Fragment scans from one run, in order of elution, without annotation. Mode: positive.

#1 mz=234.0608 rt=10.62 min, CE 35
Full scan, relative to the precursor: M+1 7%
BEGIN PEAKS
163.022[1000]
164.128[79]
172.058[168]
188.089[176]
190.132[404]
192.205[100]
193.058[210]
206.164[182]
215.160[139]
216.132[897]
END PEAKS

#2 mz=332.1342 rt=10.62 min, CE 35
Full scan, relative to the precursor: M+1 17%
BEGIN PEAKS
136.105[18]
152.163[61]
170.094[86]
314.116[1000]
END PEAKS

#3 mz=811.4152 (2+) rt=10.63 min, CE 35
BEGIN PEAKS
666.147[134]
680.262[585]
681.086[142]
723.140[141]
736.422[258]
737.041[1000]
788.333[220]
793.741[109]
1165.485[217]
1222.569[106]
END PEAKS

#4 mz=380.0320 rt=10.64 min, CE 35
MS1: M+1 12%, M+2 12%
BEGIN PEAKS
311.925[1000]
END PEAKS

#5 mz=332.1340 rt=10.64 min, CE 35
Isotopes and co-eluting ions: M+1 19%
BEGIN PEAKS
136.055[20]
152.103[66]
170.159[79]
314.126[1000]
END PEAKS

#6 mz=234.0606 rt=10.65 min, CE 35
BEGIN PEAKS
163.167[654]
188.193[257]
190.008[553]
192.111[284]
192.958[488]
204.020[494]
206.099[468]
210.976[129]
216.162[1000]
216.976[123]
END PEAKS

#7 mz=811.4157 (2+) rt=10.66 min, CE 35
BEGIN PEAKS
666.277[113]
680.233[466]
680.970[113]
722.783[120]
736.768[1000]
737.466[321]
788.468[257]
793.579[97]
1165.553[198]
1222.533[86]
END PEAKS

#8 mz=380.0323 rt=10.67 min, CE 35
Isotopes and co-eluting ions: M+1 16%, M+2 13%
BEGIN PEAKS
311.906[1000]
END PEAKS

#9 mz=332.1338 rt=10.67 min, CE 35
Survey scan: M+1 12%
BEGIN PEAKS
108.109[27]
136.145[16]
152.072[81]
170.166[89]
314.150[1000]
END PEAKS

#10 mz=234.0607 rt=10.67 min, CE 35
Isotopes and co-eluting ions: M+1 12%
BEGIN PEAKS
163.116[242]
172.064[101]
188.038[192]
190.067[201]
192.024[111]
192.990[158]
204.190[156]
205.996[116]
216.125[1000]
218.943[97]
END PEAKS

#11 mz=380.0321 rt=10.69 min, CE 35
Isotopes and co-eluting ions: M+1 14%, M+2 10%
BEGIN PEAKS
311.876[1000]
END PEAKS

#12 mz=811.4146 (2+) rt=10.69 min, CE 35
BEGIN PEAKS
666.227[129]
680.187[435]
681.054[170]
723.044[151]
736.837[1000]
737.552[281]
788.522[205]
793.594[119]
1164.632[88]
1165.590[150]
END PEAKS

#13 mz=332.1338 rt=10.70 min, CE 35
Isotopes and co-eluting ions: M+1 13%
BEGIN PEAKS
108.118[25]
136.150[19]
152.137[72]
170.127[86]
314.171[1000]
END PEAKS

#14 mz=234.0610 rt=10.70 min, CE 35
BEGIN PEAKS
163.210[511]
187.964[283]
189.969[530]
193.124[347]
203.992[331]
206.043[444]
211.072[211]
215.093[130]
216.165[1000]
217.130[286]
END PEAKS

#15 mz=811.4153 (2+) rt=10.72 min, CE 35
BEGIN PEAKS
666.232[126]
680.203[438]
680.983[209]
722.858[128]
736.765[1000]
737.481[335]
788.289[161]
793.697[144]
1164.739[122]
1165.575[170]
END PEAKS

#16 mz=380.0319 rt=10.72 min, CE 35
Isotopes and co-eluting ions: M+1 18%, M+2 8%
BEGIN PEAKS
311.970[1000]
END PEAKS

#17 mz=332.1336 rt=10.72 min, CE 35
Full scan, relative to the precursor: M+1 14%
BEGIN PEAKS
108.118[24]
136.095[18]
152.188[68]
170.106[89]
314.151[1000]
END PEAKS

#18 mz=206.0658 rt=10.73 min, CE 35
BEGIN PEAKS
102.113[66]
160.059[117]
188.048[1000]
END PEAKS

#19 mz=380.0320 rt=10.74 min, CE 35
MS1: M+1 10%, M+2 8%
BEGIN PEAKS
311.949[1000]
END PEAKS

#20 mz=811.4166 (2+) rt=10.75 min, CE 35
BEGIN PEAKS
666.229[138]
680.183[428]
680.936[184]
722.878[105]
736.803[1000]
737.480[361]
788.475[270]
793.494[99]
1165.545[250]
1222.614[80]
END PEAKS

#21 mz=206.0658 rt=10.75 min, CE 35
BEGIN PEAKS
102.066[60]
160.092[128]
188.015[1000]
END PEAKS

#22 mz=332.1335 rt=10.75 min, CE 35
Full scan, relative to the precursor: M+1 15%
BEGIN PEAKS
136.032[22]
152.080[74]
170.084[87]
314.115[1000]
END PEAKS

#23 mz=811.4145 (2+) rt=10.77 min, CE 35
BEGIN PEAKS
666.277[177]
680.230[507]
681.067[184]
723.031[174]
728.169[90]
736.772[1000]
737.494[381]
788.544[232]
1164.632[91]
1165.503[210]
END PEAKS

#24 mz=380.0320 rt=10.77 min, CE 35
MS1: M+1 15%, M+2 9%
BEGIN PEAKS
311.970[1000]
END PEAKS

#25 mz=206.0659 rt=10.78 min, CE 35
BEGIN PEAKS
102.124[61]
160.157[132]
188.070[1000]
END PEAKS

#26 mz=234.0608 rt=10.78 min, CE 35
BEGIN PEAKS
162.938[256]
190.076[586]
192.078[220]
192.939[496]
204.197[540]
206.086[645]
216.195[1000]
217.277[371]
219.007[182]
225.262[180]
END PEAKS

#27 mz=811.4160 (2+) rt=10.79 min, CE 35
BEGIN PEAKS
666.351[201]
679.921[156]
680.562[468]
722.906[159]
736.769[1000]
737.485[334]
788.532[214]
793.552[124]
1165.433[218]
1222.584[88]
END PEAKS

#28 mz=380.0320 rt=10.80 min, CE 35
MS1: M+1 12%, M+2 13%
BEGIN PEAKS
311.896[1000]
END PEAKS

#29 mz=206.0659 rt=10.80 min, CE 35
BEGIN PEAKS
102.034[56]
160.074[113]
188.074[1000]
END PEAKS

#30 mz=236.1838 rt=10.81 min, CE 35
BEGIN PEAKS
86.102[1000]
166.114[65]
180.151[10]
208.015[16]
218.056[16]
END PEAKS

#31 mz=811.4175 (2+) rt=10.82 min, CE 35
BEGIN PEAKS
666.236[132]
680.349[544]
722.854[120]
736.341[129]
736.991[1000]
788.550[204]
793.687[87]
1164.482[81]
1165.599[147]
1222.533[72]
END PEAKS

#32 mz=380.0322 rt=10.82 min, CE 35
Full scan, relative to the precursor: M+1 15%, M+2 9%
BEGIN PEAKS
311.931[1000]
END PEAKS

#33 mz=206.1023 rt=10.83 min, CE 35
BEGIN PEAKS
102.046[58]
160.071[122]
188.083[1000]
END PEAKS

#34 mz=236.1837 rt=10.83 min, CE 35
BEGIN PEAKS
87.102[1000]
151.040[10]
166.213[118]
208.194[29]
218.195[30]
END PEAKS

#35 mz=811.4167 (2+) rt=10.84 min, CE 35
BEGIN PEAKS
666.185[141]
680.219[564]
681.038[179]
722.715[110]
736.822[1000]
737.560[243]
788.314[156]
793.725[89]
1164.630[126]
1165.555[173]
END PEAKS

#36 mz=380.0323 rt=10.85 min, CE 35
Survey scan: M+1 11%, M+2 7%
BEGIN PEAKS
311.958[1000]
END PEAKS

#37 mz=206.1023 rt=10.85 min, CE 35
BEGIN PEAKS
102.143[48]
160.154[114]
188.082[1000]
END PEAKS

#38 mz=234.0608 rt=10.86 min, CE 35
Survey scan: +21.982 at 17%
BEGIN PEAKS
188.092[344]
189.905[642]
191.203[292]
191.974[323]
192.967[702]
197.988[171]
203.803[561]
206.241[220]
210.871[287]
216.074[1000]
END PEAKS

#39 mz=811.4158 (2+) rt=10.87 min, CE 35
BEGIN PEAKS
666.366[147]
680.229[512]
681.068[155]
722.809[137]
736.811[1000]
737.532[252]
788.489[185]
1066.438[81]
1165.513[214]
1222.518[101]
END PEAKS

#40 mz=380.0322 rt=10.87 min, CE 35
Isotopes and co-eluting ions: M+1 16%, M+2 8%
BEGIN PEAKS
311.914[1000]
END PEAKS

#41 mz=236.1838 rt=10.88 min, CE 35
BEGIN PEAKS
86.111[1000]
166.114[93]
180.074[11]
208.167[12]
218.112[17]
END PEAKS

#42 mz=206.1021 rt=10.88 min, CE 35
BEGIN PEAKS
102.092[60]
160.048[110]
188.059[1000]
END PEAKS

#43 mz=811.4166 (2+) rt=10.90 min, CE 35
BEGIN PEAKS
666.210[141]
680.219[484]
680.894[110]
722.809[124]
736.785[1000]
737.565[446]
788.489[250]
793.676[115]
1165.559[181]
1222.596[84]
END PEAKS

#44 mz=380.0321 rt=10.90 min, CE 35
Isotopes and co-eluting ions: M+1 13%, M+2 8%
BEGIN PEAKS
311.955[1000]
END PEAKS

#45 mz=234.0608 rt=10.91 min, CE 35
BEGIN PEAKS
188.147[277]
190.009[1000]
191.956[319]
193.026[876]
203.829[252]
206.133[279]
216.167[659]
217.097[311]
219.827[197]
225.111[158]
END PEAKS

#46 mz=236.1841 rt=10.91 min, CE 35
BEGIN PEAKS
86.110[1000]
166.118[61]
208.090[27]
217.994[16]
END PEAKS

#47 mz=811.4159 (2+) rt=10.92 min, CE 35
BEGIN PEAKS
666.236[121]
680.196[491]
680.924[178]
722.743[142]
736.766[1000]
737.512[391]
788.529[244]
793.311[96]
1066.484[95]
1165.501[180]
END PEAKS

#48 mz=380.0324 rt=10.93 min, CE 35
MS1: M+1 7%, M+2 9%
BEGIN PEAKS
311.927[1000]
END PEAKS

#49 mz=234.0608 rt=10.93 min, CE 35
BEGIN PEAKS
87.090[188]
148.956[139]
187.993[515]
190.014[1000]
191.887[363]
193.035[663]
210.770[188]
212.162[134]
216.186[803]
217.164[130]
END PEAKS

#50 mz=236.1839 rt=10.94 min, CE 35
BEGIN PEAKS
87.124[1000]
180.203[28]
190.220[16]
200.910[14]
208.175[31]
218.073[27]
227.886[10]
END PEAKS

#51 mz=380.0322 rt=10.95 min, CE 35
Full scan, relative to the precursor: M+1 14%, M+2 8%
BEGIN PEAKS
311.936[1000]
END PEAKS

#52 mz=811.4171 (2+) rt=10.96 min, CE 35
BEGIN PEAKS
666.217[142]
680.189[439]
680.951[210]
722.859[123]
736.775[1000]
737.477[392]
788.513[204]
1164.521[84]
1165.534[191]
1222.559[84]
END PEAKS

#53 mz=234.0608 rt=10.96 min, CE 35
BEGIN PEAKS
136.158[113]
170.156[133]
173.803[120]
176.018[97]
187.097[79]
190.024[1000]
192.964[626]
197.984[114]
216.146[829]
217.002[84]
END PEAKS

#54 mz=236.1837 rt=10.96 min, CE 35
BEGIN PEAKS
86.123[1000]
151.169[11]
166.158[62]
END PEAKS

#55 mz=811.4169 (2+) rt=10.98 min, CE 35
BEGIN PEAKS
666.215[158]
679.833[116]
680.446[483]
722.986[164]
736.768[1000]
737.498[344]
788.500[307]
793.620[70]
1165.548[163]
1222.584[105]
END PEAKS

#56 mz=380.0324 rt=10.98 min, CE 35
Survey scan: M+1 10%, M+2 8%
BEGIN PEAKS
311.937[1000]
END PEAKS

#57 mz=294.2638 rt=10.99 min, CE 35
BEGIN PEAKS
173.137[27]
249.150[1000]
276.113[16]
END PEAKS

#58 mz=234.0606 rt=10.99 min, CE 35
BEGIN PEAKS
149.146[351]
188.063[312]
189.935[614]
192.010[172]
192.924[745]
202.024[157]
206.081[241]
211.104[145]
216.075[1000]
217.093[170]
END PEAKS

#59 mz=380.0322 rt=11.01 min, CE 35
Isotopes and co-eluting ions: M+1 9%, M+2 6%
BEGIN PEAKS
311.950[1000]
END PEAKS

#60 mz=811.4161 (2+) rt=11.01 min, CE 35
BEGIN PEAKS
666.153[110]
680.263[591]
681.091[151]
723.012[139]
736.804[1000]
737.480[339]
788.522[292]
1164.534[100]
1165.540[205]
1166.498[73]
END PEAKS

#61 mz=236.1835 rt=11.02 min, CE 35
BEGIN PEAKS
86.122[1000]
87.124[562]
166.207[72]
208.112[17]
218.060[14]
END PEAKS

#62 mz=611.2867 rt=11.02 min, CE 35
BEGIN PEAKS
195.116[127]
367.209[118]
397.199[271]
398.244[552]
399.336[848]
438.189[131]
448.177[164]
449.229[553]
450.307[1000]
579.247[512]
END PEAKS

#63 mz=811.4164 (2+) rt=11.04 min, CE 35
BEGIN PEAKS
666.562[107]
680.237[465]
680.929[112]
722.806[91]
727.985[67]
736.937[1000]
788.583[218]
1066.402[61]
1165.539[170]
1222.521[75]
END PEAKS

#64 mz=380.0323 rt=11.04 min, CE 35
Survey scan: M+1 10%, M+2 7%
BEGIN PEAKS
311.933[1000]
END PEAKS

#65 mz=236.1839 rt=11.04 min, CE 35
BEGIN PEAKS
81.049[326]
151.105[213]
159.097[110]
179.166[378]
180.094[605]
189.918[133]
200.950[379]
208.061[1000]
218.098[489]
221.166[135]
END PEAKS

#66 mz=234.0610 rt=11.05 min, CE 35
BEGIN PEAKS
169.049[168]
190.059[1000]
192.109[125]
193.149[715]
204.038[129]
205.154[354]
206.172[191]
210.963[139]
216.081[759]
217.081[84]
END PEAKS

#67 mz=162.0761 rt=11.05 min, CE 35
BEGIN PEAKS
102.108[174]
116.060[62]
120.071[1000]
144.057[712]
END PEAKS

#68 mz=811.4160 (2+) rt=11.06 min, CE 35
BEGIN PEAKS
666.292[127]
680.238[507]
681.010[169]
722.814[126]
736.796[1000]
737.494[327]
788.535[237]
1164.648[101]
1165.540[159]
1222.512[101]
END PEAKS

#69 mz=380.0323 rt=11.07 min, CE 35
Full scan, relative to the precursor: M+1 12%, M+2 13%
BEGIN PEAKS
311.956[1000]
END PEAKS

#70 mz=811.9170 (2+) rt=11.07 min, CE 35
BEGIN PEAKS
666.931[154]
679.930[126]
680.848[579]
723.470[126]
736.743[437]
737.470[1000]
789.074[309]
794.235[155]
1165.519[171]
1166.501[176]
END PEAKS

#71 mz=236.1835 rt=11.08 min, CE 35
BEGIN PEAKS
86.114[1000]
87.114[602]
166.145[71]
180.160[11]
207.965[16]
218.096[17]
END PEAKS

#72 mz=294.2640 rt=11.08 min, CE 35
BEGIN PEAKS
172.967[26]
249.076[1000]
276.259[24]
END PEAKS

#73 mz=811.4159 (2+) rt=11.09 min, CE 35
BEGIN PEAKS
666.242[127]
680.363[629]
722.812[106]
736.825[1000]
737.565[273]
788.550[201]
793.619[99]
1164.648[70]
1165.568[157]
1222.526[76]
END PEAKS

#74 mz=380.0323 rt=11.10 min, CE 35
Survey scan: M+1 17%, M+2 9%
BEGIN PEAKS
311.910[1000]
END PEAKS

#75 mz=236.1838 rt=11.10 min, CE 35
BEGIN PEAKS
87.109[1000]
166.163[106]
208.127[15]
END PEAKS

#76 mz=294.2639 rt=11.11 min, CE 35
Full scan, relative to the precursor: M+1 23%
BEGIN PEAKS
173.162[29]
249.126[1000]
276.122[40]
END PEAKS

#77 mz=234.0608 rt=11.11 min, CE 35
BEGIN PEAKS
110.076[44]
188.011[84]
189.032[75]
189.998[850]
192.931[436]
198.047[421]
204.024[56]
206.222[115]
216.082[1000]
217.221[148]
END PEAKS

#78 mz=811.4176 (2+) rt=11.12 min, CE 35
BEGIN PEAKS
666.359[156]
680.374[576]
722.930[181]
736.352[156]
737.009[1000]
788.353[161]
793.903[86]
1164.486[74]
1165.560[190]
1222.464[75]
END PEAKS

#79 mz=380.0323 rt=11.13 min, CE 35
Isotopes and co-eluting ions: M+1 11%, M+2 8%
BEGIN PEAKS
311.897[1000]
END PEAKS

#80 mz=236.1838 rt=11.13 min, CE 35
BEGIN PEAKS
86.087[1000]
87.090[587]
166.109[60]
208.028[19]
218.130[18]
END PEAKS

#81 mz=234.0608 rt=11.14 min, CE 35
BEGIN PEAKS
136.001[62]
162.948[75]
172.190[65]
187.973[148]
189.834[413]
192.972[263]
198.097[255]
206.108[216]
211.002[144]
215.994[1000]
END PEAKS

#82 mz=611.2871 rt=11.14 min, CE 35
BEGIN PEAKS
195.056[134]
370.286[101]
397.262[342]
398.242[654]
399.265[877]
438.277[167]
448.224[197]
449.224[670]
450.176[1000]
579.243[429]
END PEAKS

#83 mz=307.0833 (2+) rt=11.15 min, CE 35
BEGIN PEAKS
130.062[884]
242.621[230]
269.623[294]
275.757[515]
298.571[856]
299.261[110]
355.066[1000]
409.172[107]
484.082[562]
538.109[162]
END PEAKS

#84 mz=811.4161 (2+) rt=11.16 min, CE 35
BEGIN PEAKS
666.196[111]
680.350[650]
722.782[135]
736.759[1000]
737.386[288]
788.493[208]
794.118[95]
1165.525[181]
1166.529[72]
1222.431[70]
END PEAKS

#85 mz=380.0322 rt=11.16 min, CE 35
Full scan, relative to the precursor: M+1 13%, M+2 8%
BEGIN PEAKS
311.968[1000]
END PEAKS

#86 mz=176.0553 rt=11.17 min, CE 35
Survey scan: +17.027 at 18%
BEGIN PEAKS
130.041[141]
157.978[1000]
END PEAKS

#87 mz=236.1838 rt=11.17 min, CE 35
BEGIN PEAKS
86.122[1000]
166.125[64]
208.210[13]
218.113[13]
END PEAKS

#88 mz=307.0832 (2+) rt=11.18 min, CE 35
BEGIN PEAKS
130.132[1000]
242.571[199]
269.582[403]
275.569[408]
298.521[814]
299.155[187]
355.065[917]
409.059[119]
484.074[595]
538.114[147]
END PEAKS

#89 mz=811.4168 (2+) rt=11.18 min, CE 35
BEGIN PEAKS
666.215[126]
680.409[490]
722.842[158]
736.742[1000]
737.492[346]
788.576[256]
794.033[90]
1066.448[79]
1164.557[74]
1165.514[180]
END PEAKS

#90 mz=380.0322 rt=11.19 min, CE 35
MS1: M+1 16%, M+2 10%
BEGIN PEAKS
311.964[1000]
END PEAKS

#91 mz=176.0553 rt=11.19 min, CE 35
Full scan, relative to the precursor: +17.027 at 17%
BEGIN PEAKS
130.087[153]
157.970[1000]
END PEAKS

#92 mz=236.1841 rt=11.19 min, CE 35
BEGIN PEAKS
151.200[165]
166.150[1000]
176.993[64]
180.077[114]
201.022[119]
204.173[86]
207.930[304]
213.063[66]
218.053[312]
218.983[110]
END PEAKS

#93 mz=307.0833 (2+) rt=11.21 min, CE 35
BEGIN PEAKS
130.081[897]
242.548[262]
269.616[367]
275.704[494]
298.642[1000]
355.080[981]
356.121[81]
409.081[117]
484.090[635]
538.135[135]
END PEAKS

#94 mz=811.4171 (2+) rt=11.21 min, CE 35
BEGIN PEAKS
666.295[160]
680.010[161]
680.613[446]
722.874[98]
736.791[1000]
737.482[306]
788.292[139]
789.033[96]
793.528[125]
1165.492[170]
END PEAKS

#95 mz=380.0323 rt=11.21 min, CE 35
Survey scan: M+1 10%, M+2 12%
BEGIN PEAKS
311.952[1000]
END PEAKS

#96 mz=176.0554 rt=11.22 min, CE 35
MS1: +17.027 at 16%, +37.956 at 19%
BEGIN PEAKS
130.062[141]
157.995[1000]
END PEAKS

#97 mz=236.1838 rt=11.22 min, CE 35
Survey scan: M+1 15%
BEGIN PEAKS
151.105[123]
163.951[13]
166.098[1000]
172.169[35]
179.213[49]
180.022[181]
190.235[15]
201.021[22]
208.163[147]
218.243[70]
END PEAKS

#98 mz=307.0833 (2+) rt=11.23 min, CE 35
BEGIN PEAKS
130.092[878]
242.708[264]
269.604[351]
275.640[608]
298.714[926]
355.142[1000]
380.991[89]
409.160[116]
484.139[629]
538.102[164]
END PEAKS

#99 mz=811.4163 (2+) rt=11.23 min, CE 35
BEGIN PEAKS
666.233[84]
680.244[444]
680.972[132]
722.970[137]
728.166[66]
736.910[1000]
788.488[200]
793.992[67]
1165.538[143]
1166.540[69]
END PEAKS

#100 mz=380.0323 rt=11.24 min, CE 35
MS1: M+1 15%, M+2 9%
BEGIN PEAKS
311.910[1000]
END PEAKS

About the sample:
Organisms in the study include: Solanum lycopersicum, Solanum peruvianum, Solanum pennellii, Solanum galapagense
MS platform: LTQ-FT (Thermo Fisher Scientific)
Run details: cultivar: LA0716; organism: Solanum pennellii; tissue: fruit
Title: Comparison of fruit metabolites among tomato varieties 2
